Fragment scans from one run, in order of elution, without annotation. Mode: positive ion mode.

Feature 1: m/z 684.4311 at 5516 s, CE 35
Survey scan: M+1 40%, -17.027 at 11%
307.071, 279
426.787, 233
473.475, 339
487.425, 676
505.433, 206
563.413, 240
639.599, 320
655.742, 223
665.605, 999
666.511, 837

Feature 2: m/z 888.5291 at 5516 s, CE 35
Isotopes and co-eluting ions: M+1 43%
529.491, 727
577.254, 568
631.487, 633
723.636, 617
761.696, 573
774.090, 659
841.649, 551
852.513, 816
869.681, 999
870.665, 626

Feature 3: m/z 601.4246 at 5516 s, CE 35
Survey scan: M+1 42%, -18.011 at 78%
221.039, 192
361.414, 160
392.453, 136
507.411, 106
508.448, 739
509.567, 157
564.471, 175
565.555, 244
582.518, 977
583.493, 999

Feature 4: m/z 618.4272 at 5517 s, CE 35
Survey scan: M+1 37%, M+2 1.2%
221.005, 387
233.143, 426
255.215, 478
383.389, 309
414.387, 290
490.286, 253
582.006, 309
582.623, 818
599.414, 261
600.441, 999

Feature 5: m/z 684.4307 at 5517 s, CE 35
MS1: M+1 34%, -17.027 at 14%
539.748, 371
597.535, 310
605.887, 238
611.406, 323
623.070, 223
625.715, 225
638.743, 362
639.483, 308
665.630, 855
666.609, 999

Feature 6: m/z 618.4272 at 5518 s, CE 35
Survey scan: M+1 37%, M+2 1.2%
221.178, 244
233.216, 270
237.199, 181
255.246, 291
383.456, 193
414.234, 326
490.438, 268
582.480, 999
600.414, 727
601.470, 280

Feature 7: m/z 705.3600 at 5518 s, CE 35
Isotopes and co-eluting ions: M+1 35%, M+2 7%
455.337, 334
491.327, 206
507.227, 999
623.001, 177
647.561, 273
656.419, 217
677.505, 236
686.451, 638
687.514, 471
688.511, 180

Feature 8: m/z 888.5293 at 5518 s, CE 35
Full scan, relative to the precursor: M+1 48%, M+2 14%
590.545, 318
593.505, 338
631.536, 629
673.429, 323
716.337, 385
725.884, 270
841.662, 378
859.650, 283
869.628, 999
870.712, 310

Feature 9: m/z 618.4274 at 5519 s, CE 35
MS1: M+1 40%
221.276, 263
224.927, 166
383.398, 287
414.270, 267
477.395, 178
490.562, 158
564.461, 160
582.426, 999
599.574, 371
600.498, 936

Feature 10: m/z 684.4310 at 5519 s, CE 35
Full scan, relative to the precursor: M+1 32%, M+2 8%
417.304, 258
465.216, 208
486.841, 529
513.147, 370
527.890, 222
542.749, 242
559.775, 223
642.878, 207
665.500, 789
666.484, 999

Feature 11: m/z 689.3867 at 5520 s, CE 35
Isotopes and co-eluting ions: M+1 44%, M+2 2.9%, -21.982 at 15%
439.271, 226
491.361, 999
671.430, 23

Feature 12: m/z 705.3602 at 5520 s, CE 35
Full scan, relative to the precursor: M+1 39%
446.809, 250
455.226, 455
491.483, 432
507.335, 999
533.685, 336
645.326, 362
647.619, 322
659.911, 302
686.454, 556
687.673, 715

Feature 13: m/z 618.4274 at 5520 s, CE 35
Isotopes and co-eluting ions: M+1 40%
221.142, 299
233.203, 199
255.237, 285
383.206, 325
414.454, 209
490.553, 249
582.470, 999
583.494, 211
600.387, 756
601.391, 291

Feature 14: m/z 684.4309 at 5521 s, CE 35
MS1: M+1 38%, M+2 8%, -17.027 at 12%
382.234, 196
399.227, 218
487.385, 260
511.744, 248
623.524, 246
638.068, 262
640.680, 255
648.423, 366
665.597, 999
666.472, 686

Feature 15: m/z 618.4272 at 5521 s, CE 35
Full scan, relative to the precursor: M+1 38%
221.177, 281
225.223, 172
233.127, 290
255.199, 260
383.279, 196
414.437, 236
490.418, 206
582.510, 968
599.452, 356
600.521, 999

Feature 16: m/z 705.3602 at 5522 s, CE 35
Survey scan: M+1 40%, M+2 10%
455.235, 563
491.446, 304
507.391, 999
545.520, 179
645.649, 276
649.392, 189
668.615, 166
686.314, 306
687.340, 851
688.176, 237

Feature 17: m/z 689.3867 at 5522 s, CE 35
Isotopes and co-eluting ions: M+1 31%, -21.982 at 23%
439.294, 225
491.379, 999

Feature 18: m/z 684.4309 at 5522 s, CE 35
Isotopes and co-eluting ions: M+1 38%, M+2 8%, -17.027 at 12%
487.396, 260
513.507, 352
624.441, 175
627.111, 333
639.509, 221
640.743, 250
649.208, 139
653.526, 209
666.702, 258
667.457, 999

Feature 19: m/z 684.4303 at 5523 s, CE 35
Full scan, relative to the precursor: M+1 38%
347.333, 241
431.253, 133
597.571, 232
622.608, 149
623.447, 135
626.947, 144
639.638, 155
652.993, 245
665.609, 701
666.547, 999

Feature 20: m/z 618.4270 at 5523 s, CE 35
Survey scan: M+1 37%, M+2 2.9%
221.236, 280
225.080, 167
233.176, 187
255.250, 216
399.183, 162
477.524, 172
490.455, 174
582.359, 929
599.479, 484
600.429, 999

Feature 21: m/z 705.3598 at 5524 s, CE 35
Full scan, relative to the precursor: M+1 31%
392.300, 152
455.258, 639
491.395, 311
507.364, 999
513.228, 212
546.833, 237
605.267, 143
673.196, 176
686.660, 650
687.529, 638

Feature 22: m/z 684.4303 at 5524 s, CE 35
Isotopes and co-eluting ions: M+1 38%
385.053, 177
419.372, 151
513.428, 164
519.163, 178
537.465, 169
639.153, 187
639.822, 148
649.590, 257
666.707, 478
667.620, 999

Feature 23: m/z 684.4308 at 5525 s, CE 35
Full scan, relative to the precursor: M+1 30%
287.242, 340
544.412, 297
550.634, 302
594.065, 291
600.420, 305
614.677, 236
640.387, 301
648.424, 298
665.608, 693
666.501, 999

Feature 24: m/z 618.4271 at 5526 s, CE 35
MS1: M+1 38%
221.216, 188
225.215, 187
233.168, 283
255.150, 165
383.432, 180
414.248, 206
490.431, 213
582.429, 989
599.497, 514
600.425, 999

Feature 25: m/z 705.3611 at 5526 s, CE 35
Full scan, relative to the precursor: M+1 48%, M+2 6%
392.297, 179
435.504, 182
455.306, 357
491.398, 409
507.351, 999
646.028, 220
660.576, 344
668.738, 195
686.405, 234
687.392, 617

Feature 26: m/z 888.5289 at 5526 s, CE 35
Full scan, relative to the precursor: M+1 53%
529.616, 420
593.323, 529
659.798, 346
715.664, 401
727.348, 311
737.777, 286
753.548, 469
843.567, 289
869.790, 999
870.635, 772

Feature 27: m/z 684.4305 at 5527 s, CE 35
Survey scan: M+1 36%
353.251, 347
416.365, 501
523.677, 365
598.710, 429
623.669, 493
626.668, 411
656.469, 367
665.666, 602
666.266, 668
666.869, 999

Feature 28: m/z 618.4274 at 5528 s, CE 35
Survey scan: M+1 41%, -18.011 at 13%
221.094, 241
365.272, 180
383.445, 236
414.377, 367
477.412, 244
567.294, 183
582.059, 429
582.672, 344
599.639, 598
600.455, 999

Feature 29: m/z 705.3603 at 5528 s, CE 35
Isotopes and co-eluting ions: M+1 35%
491.287, 257
507.333, 999
519.426, 145
533.689, 160
595.448, 146
629.936, 151
659.403, 151
661.028, 157
686.521, 672
687.437, 411

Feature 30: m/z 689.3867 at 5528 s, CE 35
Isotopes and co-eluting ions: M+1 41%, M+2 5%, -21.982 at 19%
439.289, 226
491.393, 999

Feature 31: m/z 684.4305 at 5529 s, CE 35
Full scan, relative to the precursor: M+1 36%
363.295, 140
469.471, 138
513.473, 181
519.380, 167
527.468, 192
639.325, 130
640.592, 197
666.723, 671
667.583, 999
668.612, 144

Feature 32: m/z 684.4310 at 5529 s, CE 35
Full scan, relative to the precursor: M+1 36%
252.923, 245
315.192, 326
339.123, 249
353.110, 398
465.349, 280
546.866, 245
559.156, 536
594.223, 308
665.654, 410
666.806, 999

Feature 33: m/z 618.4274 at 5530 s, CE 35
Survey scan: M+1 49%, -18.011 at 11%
221.108, 245
225.123, 141
255.246, 195
414.319, 136
477.468, 286
525.176, 220
581.659, 160
582.505, 828
599.657, 584
600.443, 999

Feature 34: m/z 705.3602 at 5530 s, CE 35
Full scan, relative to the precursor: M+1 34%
451.376, 243
454.533, 200
455.409, 280
507.323, 838
519.400, 201
535.565, 266
646.427, 298
660.548, 238
686.411, 497
687.586, 999

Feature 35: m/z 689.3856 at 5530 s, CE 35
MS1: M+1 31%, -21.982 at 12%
439.273, 228
491.356, 999

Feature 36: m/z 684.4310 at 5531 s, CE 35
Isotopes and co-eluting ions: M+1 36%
271.134, 183
391.259, 284
501.450, 226
513.083, 203
513.708, 205
638.807, 157
649.422, 240
653.619, 162
666.924, 999
667.709, 983

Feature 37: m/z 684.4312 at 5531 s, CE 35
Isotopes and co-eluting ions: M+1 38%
303.116, 256
401.699, 153
519.602, 148
621.424, 205
624.533, 379
625.646, 366
641.640, 196
665.595, 999
666.514, 598
667.158, 152

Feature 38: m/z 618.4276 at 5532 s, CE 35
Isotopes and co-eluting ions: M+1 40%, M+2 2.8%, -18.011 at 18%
221.249, 184
233.235, 183
255.189, 227
383.229, 188
414.152, 120
477.514, 209
581.752, 133
582.586, 589
599.480, 656
600.464, 999

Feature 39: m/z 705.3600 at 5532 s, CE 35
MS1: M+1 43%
454.526, 136
479.859, 154
491.467, 288
507.440, 498
550.428, 153
573.163, 140
647.773, 131
686.547, 999
687.660, 570
696.178, 136

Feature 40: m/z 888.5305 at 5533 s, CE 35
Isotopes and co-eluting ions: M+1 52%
487.303, 376
631.362, 470
659.591, 477
715.438, 686
756.839, 338
759.609, 527
844.852, 363
852.084, 691
869.782, 999
870.486, 611

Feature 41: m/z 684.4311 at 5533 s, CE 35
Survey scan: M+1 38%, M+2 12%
333.175, 623
460.386, 417
469.568, 501
533.504, 718
542.526, 352
543.611, 292
570.377, 396
665.519, 788
666.474, 999
667.313, 463

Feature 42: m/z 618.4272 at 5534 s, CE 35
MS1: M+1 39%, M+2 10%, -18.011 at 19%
221.154, 210
225.249, 129
233.118, 196
414.370, 121
477.506, 216
525.569, 123
581.824, 154
582.537, 651
599.379, 405
600.387, 999

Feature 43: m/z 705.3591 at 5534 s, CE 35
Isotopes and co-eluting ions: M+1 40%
453.461, 318
491.423, 535
492.672, 434
507.263, 999
533.551, 413
659.557, 371
660.403, 494
669.017, 376
686.552, 873
687.678, 739

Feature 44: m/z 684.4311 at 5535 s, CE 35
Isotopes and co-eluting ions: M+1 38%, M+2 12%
487.518, 199
551.377, 144
573.505, 140
611.345, 195
623.423, 267
639.397, 353
652.950, 187
653.662, 177
666.516, 147
667.525, 999

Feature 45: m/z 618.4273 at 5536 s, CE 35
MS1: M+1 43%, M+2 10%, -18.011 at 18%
221.163, 200
233.017, 129
255.282, 195
414.112, 136
477.439, 134
490.420, 139
581.874, 214
582.633, 519
599.377, 421
600.369, 999

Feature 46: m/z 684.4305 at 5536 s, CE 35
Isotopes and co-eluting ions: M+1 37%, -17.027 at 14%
283.695, 219
294.292, 232
419.075, 280
527.295, 223
597.421, 277
598.550, 261
653.231, 294
665.351, 967
666.307, 999
667.227, 232

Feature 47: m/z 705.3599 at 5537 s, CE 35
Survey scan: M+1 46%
491.463, 384
492.418, 362
501.443, 256
507.434, 510
533.523, 185
647.355, 185
661.335, 316
662.488, 223
686.423, 999
687.620, 578

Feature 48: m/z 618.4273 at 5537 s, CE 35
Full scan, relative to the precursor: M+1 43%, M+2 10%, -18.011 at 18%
221.220, 216
225.121, 178
233.159, 230
255.167, 253
311.210, 159
383.332, 205
582.501, 744
583.492, 368
600.402, 999
601.439, 881

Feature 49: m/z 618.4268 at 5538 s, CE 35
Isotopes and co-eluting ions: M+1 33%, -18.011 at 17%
221.158, 164
232.988, 183
255.193, 137
383.383, 193
427.246, 131
477.508, 188
581.763, 194
582.577, 352
599.502, 541
600.429, 999

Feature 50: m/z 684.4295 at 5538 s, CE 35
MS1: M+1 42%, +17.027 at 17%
499.589, 218
546.795, 356
550.425, 390
623.553, 262
624.633, 241
625.499, 221
642.625, 215
665.648, 927
666.516, 999
667.472, 422

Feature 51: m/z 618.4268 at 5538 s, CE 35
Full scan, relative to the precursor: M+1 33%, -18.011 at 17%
221.135, 227
225.147, 260
233.260, 289
255.194, 262
383.234, 336
414.356, 310
490.563, 262
582.464, 803
600.480, 999
601.369, 619

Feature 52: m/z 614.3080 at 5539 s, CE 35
481.424, 189
511.414, 139
521.558, 149
567.299, 172
568.321, 138
569.184, 159
578.594, 142
595.492, 999
596.387, 745
597.529, 145

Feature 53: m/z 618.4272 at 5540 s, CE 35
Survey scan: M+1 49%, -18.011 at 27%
221.200, 222
233.158, 204
287.257, 151
383.259, 168
477.441, 180
525.492, 179
526.560, 174
582.534, 906
599.503, 641
600.480, 999

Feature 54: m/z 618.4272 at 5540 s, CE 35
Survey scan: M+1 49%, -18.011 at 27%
221.235, 335
225.113, 235
233.182, 265
255.189, 219
360.397, 247
383.311, 274
582.379, 579
583.548, 272
600.543, 999
601.583, 629

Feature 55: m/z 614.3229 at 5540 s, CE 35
324.987, 134
363.274, 123
521.342, 132
539.391, 117
568.092, 366
577.858, 140
578.743, 136
595.611, 999
596.531, 362
597.423, 192

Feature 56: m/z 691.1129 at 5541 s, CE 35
413.132, 94
439.334, 204
440.347, 213
491.428, 445
492.422, 999
493.300, 115
519.345, 60
655.486, 43
672.333, 205
673.309, 181

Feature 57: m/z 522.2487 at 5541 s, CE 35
184.053, 302
293.266, 47
399.124, 26
461.446, 22
485.519, 35
490.138, 24
493.197, 21
503.565, 169
504.521, 999
505.315, 452

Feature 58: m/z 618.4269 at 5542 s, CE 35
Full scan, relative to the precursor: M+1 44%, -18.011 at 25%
221.172, 283
233.183, 256
255.206, 211
383.304, 345
525.192, 271
559.368, 166
581.655, 239
582.521, 888
599.583, 748
600.468, 999

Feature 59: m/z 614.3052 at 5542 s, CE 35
315.364, 125
483.285, 114
501.679, 117
555.451, 134
567.752, 175
569.512, 183
577.451, 109
582.494, 102
595.522, 999
596.423, 396

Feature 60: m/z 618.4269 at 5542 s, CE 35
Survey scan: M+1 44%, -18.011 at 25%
221.194, 294
233.240, 187
255.299, 315
383.404, 203
414.437, 237
490.494, 213
582.447, 369
583.462, 324
600.611, 999
601.573, 745

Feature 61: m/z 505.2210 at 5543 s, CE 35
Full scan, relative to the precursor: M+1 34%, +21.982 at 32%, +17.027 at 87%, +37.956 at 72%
185.096, 129
223.173, 271
245.043, 398
263.118, 323
265.210, 117
369.297, 201
381.324, 220
383.244, 579
399.155, 211
487.364, 999

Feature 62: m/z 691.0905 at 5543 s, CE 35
413.231, 104
440.416, 171
491.340, 481
492.403, 999
493.405, 177
519.514, 131
644.586, 122
672.312, 261
673.051, 110
673.666, 114

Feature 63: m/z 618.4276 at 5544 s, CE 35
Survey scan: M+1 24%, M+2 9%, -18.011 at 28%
221.166, 273
255.205, 183
383.247, 140
477.516, 170
490.471, 205
525.529, 161
582.423, 614
599.644, 999
600.562, 743
601.345, 135

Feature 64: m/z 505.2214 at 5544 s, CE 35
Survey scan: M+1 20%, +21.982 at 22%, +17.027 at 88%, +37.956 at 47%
215.021, 94
223.128, 125
245.077, 295
263.119, 244
265.148, 104
369.282, 102
381.183, 97
383.198, 476
399.124, 348
487.358, 999

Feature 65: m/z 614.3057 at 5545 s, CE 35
331.315, 157
345.168, 100
368.778, 142
369.382, 145
381.095, 111
550.425, 126
551.338, 128
567.643, 295
595.481, 999
596.454, 592

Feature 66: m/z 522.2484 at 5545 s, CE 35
184.042, 263
405.141, 20
461.182, 25
504.402, 999
505.239, 360

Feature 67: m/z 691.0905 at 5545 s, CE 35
413.339, 100
439.515, 101
440.349, 132
491.428, 553
492.444, 999
519.358, 133
531.714, 103
630.450, 122
672.546, 426
673.606, 199

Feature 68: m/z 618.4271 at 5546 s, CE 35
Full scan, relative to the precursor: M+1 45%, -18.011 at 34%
237.055, 156
255.049, 164
429.443, 126
517.857, 135
525.386, 213
526.543, 135
581.786, 139
582.524, 537
599.462, 999
600.551, 681

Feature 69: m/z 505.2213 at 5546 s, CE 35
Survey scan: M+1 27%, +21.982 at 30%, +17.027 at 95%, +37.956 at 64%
185.180, 99
214.893, 132
223.111, 273
244.977, 248
263.033, 327
369.271, 155
383.263, 698
399.177, 364
486.682, 410
487.424, 999

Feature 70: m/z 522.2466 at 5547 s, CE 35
184.033, 288
339.382, 22
504.400, 999
505.270, 263

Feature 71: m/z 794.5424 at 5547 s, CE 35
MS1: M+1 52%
596.567, 188
606.463, 229
704.621, 195
713.638, 201
747.552, 186
748.328, 291
749.676, 246
775.625, 228
776.571, 999
777.735, 284

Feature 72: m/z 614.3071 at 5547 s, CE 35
361.167, 107
508.961, 106
533.020, 130
547.565, 129
567.675, 254
568.623, 165
572.431, 145
586.182, 143
595.423, 999
596.513, 666

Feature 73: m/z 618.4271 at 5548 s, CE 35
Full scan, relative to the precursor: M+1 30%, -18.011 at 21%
221.193, 173
233.046, 146
255.203, 161
383.395, 170
391.030, 180
401.299, 146
525.547, 162
582.462, 633
599.468, 896
600.505, 999

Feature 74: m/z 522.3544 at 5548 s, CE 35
184.027, 268
504.420, 999
505.341, 269

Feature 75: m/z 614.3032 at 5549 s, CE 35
187.171, 101
293.288, 119
441.505, 104
509.524, 107
521.473, 129
567.384, 162
568.429, 100
578.583, 130
595.480, 919
596.536, 999

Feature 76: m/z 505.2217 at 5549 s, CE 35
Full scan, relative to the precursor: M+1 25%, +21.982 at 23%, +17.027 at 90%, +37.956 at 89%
223.049, 113
244.999, 214
263.113, 297
265.226, 109
381.106, 124
383.284, 514
398.826, 115
446.396, 145
486.578, 463
487.463, 999

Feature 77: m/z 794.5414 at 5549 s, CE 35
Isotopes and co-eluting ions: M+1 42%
494.736, 107
613.732, 110
619.754, 156
671.418, 122
678.113, 252
719.492, 116
744.968, 137
750.828, 117
758.093, 202
776.254, 999

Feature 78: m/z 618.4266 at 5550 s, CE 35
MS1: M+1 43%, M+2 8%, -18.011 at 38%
221.140, 246
383.217, 142
490.365, 108
525.461, 180
561.604, 108
573.040, 130
581.927, 223
582.707, 277
599.552, 697
600.549, 999

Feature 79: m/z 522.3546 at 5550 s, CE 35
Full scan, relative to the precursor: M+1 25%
184.092, 252
301.053, 28
504.403, 999
505.321, 255

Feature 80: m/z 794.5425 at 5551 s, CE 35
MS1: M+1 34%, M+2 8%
254.835, 335
614.834, 214
632.496, 192
642.187, 236
747.935, 267
749.390, 251
750.700, 139
751.732, 199
775.945, 461
776.602, 999

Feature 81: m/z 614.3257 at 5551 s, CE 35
552.795, 146
553.443, 150
555.474, 152
567.034, 155
568.586, 195
577.651, 237
585.320, 155
595.508, 887
596.431, 999
597.574, 304

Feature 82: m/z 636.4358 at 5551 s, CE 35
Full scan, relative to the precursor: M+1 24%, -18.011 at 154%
221.175, 206
233.085, 183
327.266, 190
367.077, 178
577.527, 336
591.455, 366
600.410, 529
617.451, 964
618.439, 999
619.383, 352

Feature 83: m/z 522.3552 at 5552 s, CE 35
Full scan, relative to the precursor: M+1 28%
184.100, 312
504.431, 999
505.352, 158

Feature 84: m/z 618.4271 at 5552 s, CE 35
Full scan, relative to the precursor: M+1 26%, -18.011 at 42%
221.189, 267
225.142, 269
233.088, 187
255.146, 207
525.451, 387
581.507, 264
582.480, 769
599.400, 999
600.458, 883
601.608, 181

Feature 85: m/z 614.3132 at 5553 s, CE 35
539.556, 333
553.540, 246
567.808, 286
569.469, 178
581.329, 192
582.323, 201
585.318, 178
595.404, 999
596.460, 720
597.529, 224

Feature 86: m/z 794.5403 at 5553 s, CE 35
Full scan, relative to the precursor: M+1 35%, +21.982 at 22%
436.426, 139
505.842, 270
697.749, 181
720.477, 123
721.371, 121
736.940, 232
737.632, 133
750.750, 231
759.096, 209
776.627, 999

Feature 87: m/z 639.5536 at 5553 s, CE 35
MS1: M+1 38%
371.349, 154
387.014, 184
389.385, 446
407.038, 217
565.527, 122
581.488, 157
593.433, 133
611.572, 213
620.725, 231
621.476, 999

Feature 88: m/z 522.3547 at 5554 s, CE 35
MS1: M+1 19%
184.122, 280
504.413, 999
505.264, 105

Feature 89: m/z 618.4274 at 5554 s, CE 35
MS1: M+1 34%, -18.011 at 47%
211.201, 150
255.317, 266
373.454, 142
525.603, 230
559.395, 149
572.216, 170
573.626, 222
582.398, 972
599.518, 999
600.464, 835

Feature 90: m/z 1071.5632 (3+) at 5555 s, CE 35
453.265, 576
583.546, 687
619.760, 999
761.567, 938
899.611, 570
901.221, 630
958.267, 588
994.791, 655
1000.501, 975
1029.569, 579

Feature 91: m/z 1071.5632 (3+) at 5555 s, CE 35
553.476, 295
710.593, 335
723.548, 577
931.043, 265
971.824, 260
1013.286, 296
1026.642, 281
1045.954, 335
1053.718, 999
1054.879, 383

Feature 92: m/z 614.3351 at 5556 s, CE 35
282.081, 144
351.765, 124
483.234, 122
553.500, 125
567.482, 188
569.490, 137
581.733, 147
583.390, 128
595.429, 999
596.482, 597

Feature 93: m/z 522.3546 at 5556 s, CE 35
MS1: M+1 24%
184.093, 309
504.416, 999
505.241, 50

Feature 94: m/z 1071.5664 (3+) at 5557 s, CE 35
497.384, 657
623.788, 600
685.900, 576
698.872, 519
827.441, 531
957.785, 615
971.795, 494
1011.786, 662
1035.576, 718
1053.399, 999

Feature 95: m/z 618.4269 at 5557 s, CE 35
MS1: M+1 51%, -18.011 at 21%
221.227, 155
233.095, 154
287.238, 139
525.506, 181
526.563, 143
567.553, 162
581.687, 218
582.523, 584
599.622, 960
600.528, 999

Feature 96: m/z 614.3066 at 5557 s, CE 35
282.305, 107
293.298, 83
511.570, 92
553.566, 200
554.607, 116
567.772, 232
568.692, 109
585.590, 87
595.525, 999
596.457, 433

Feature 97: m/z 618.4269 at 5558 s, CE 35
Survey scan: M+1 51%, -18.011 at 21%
195.141, 164
221.174, 302
233.077, 270
255.269, 217
365.356, 262
526.493, 336
582.467, 633
583.462, 324
600.509, 999
601.494, 936

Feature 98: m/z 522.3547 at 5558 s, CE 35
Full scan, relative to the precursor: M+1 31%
183.984, 287
504.420, 999
505.231, 32

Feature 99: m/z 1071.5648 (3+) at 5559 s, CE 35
524.670, 999
732.594, 766
883.538, 613
929.655, 611
1011.565, 487
1042.282, 579
1053.701, 704
1054.644, 691
1055.830, 909
1416.268, 522

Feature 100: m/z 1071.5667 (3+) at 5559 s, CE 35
716.411, 464
742.744, 620
816.036, 348
880.546, 447
915.964, 654
932.905, 478
947.346, 999
1053.842, 536
1054.822, 530
1073.835, 451

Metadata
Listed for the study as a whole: Petroselinum crispum, blank sample
MS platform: LTQ-FT (Thermo Fisher Scientific)
Run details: treatment: cultivation shelf grown; tissue: shoot; organism: Petroselinum crispum
Study: LC-MS analysis of parsley
